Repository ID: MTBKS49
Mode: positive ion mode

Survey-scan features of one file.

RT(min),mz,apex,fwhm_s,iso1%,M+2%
0.05,259.857,2.4e1,7,-,-
0.07,302.850,2.4e1,7,-,-
0.08,447.748,2.4e1,4,-,-
0.08,380.832,6.1e1,7,-,-
0.08,138.974,6.0e1,20,-,-
0.09,385.837,4.8e1,11,-,-
0.09,161.972,3.6e1,5,-,-
0.10,344.815,3.1e1,4,-,-
0.10,342.810,2.4e1,3,-,-
0.10,223.985,2.4e1,4,-,-
0.13,377.833,3.5e1,7,-,-
0.13,259.851,2.7e1,8,-,-
0.14,386.832,5.2e1,6,-,-
0.14,343.812,3.4e1,13,-,-
0.15,383.839,6.2e1,2,-,-
0.15,149.935,5.4e1,8,-,-
0.15,381.832,4.9e1,3,-,-
0.15,144.965,3.9e1,5,-,-
0.15,489.739,3.6e1,4,-,-
0.15,345.804,2.3e1,4,-,-
0.18,140.953,5.8e1,4,-,-
0.18,188.977,3.2e1,6,-,-
0.18,267.891,2.8e1,5,-,-
0.19,116.952,5.4e1,4,-,-
0.19,149.023,2.8e1,19,-,-
0.19,491.743,2.3e1,7,-,-
0.19,382.837,6.4e1,12,-,-
0.19,340.813,2.6e1,5,-,-
0.20,342.810,3.1e1,9,-,-
0.20,223.985,2.7e1,9,-,-
0.20,302.856,2.3e1,12,-,-
0.21,146.953,3.0e1,9,-,-
0.21,155.965,2.5e1,3,-,-
0.23,126.968,2.7e1,14,-,-
0.24,126.963,2.7e1,7,-,-
0.25,341.817,3.8e1,9,-,-
0.25,388.834,3.6e1,9,-,-
0.25,376.834,2.9e1,8,-,-
0.25,300.857,3.6e1,3,-,-
0.25,177.054,3.3e1,10,-,-
0.26,267.895,2.3e1,5,-,-
0.28,147.942,9.0e1,12,-,-
0.28,223.062,3.2e1,13,-,-
0.28,489.754,3.1e1,4,-,-
0.29,138.977,5.2e1,9,-,-
0.29,345.808,2.3e1,10,-,-
0.29,118.949,2.3e1,8,-,-
0.30,298.855,3.2e1,17,-,-
0.30,144.961,3.2e1,3,-,-
0.30,112.956,2.7e1,17,-,-
0.30,116.951,4.7e1,7,-,-
0.30,258.875,2.8e1,10,-,-
0.30,155.969,2.6e1,24,-,-
0.30,100.955,2.4e1,5,-,-
0.31,339.810,3.6e1,12,-,-
0.32,144.966,4.7e1,5,-,-
0.32,381.837,4.0e1,11,-,-
0.33,345.803,2.6e1,7,-,-
0.34,281.046,4.9e1,7,-,-
0.35,485.744,2.3e1,5,-,-
0.36,385.841,5.3e1,6,-,-
0.36,223.990,2.3e1,10,-,-
0.38,490.743,2.8e1,4,-,-
0.39,341.814,3.7e1,14,-,-
0.39,223.065,3.7e1,5,-,-
0.39,378.840,3.3e1,14,-,-
0.40,188.976,3.9e1,10,-,-
0.41,146.955,3.4e1,8,-,-
0.41,306.887,2.6e1,7,-,-
0.41,297.078,7.9e1,21,-,-
0.42,117.958,9.0e1,6,-,-
0.43,379.835,3.6e1,7,-,-
0.44,388.836,3.0e1,8,-,-
0.44,102.964,2.6e1,12,-,-
0.46,378.832,3.3e1,6,-,-
0.46,100.960,3.1e1,5,-,-
0.47,383.836,6.3e1,26,-,-
0.47,185.985,4.1e1,21,-,-
0.47,133.930,2.3e1,7,-,-
0.47,488.737,2.7e1,4,-,-
0.47,487.740,2.5e1,6,-,-
0.48,142.961,4.5e1,14,-,-
0.48,188.979,3.5e1,4,-,-
0.48,344.812,2.6e1,14,-,-
0.49,117.961,1.0e2,14,-,-
0.49,342.809,3.5e1,17,-,-
0.50,386.840,5.3e1,6,-,-
0.50,223.060,3.8e1,17,-,-
0.51,178.990,3.5e1,30,-,-
0.51,300.854,2.6e1,6,-,-
0.52,382.841,6.9e1,7,-,-
0.52,223.064,3.2e1,14,-,-
0.52,298.080,2.5e1,14,-,-
0.54,379.837,3.3e1,4,-,-
0.54,139.960,2.8e1,4,-,-
0.55,185.988,4.7e1,4,-,-
0.55,343.808,3.4e1,5,-,-
0.55,146.956,3.3e1,6,-,-
0.56,384.838,5.9e1,10,-,-
0.56,339.818,2.9e1,10,-,-
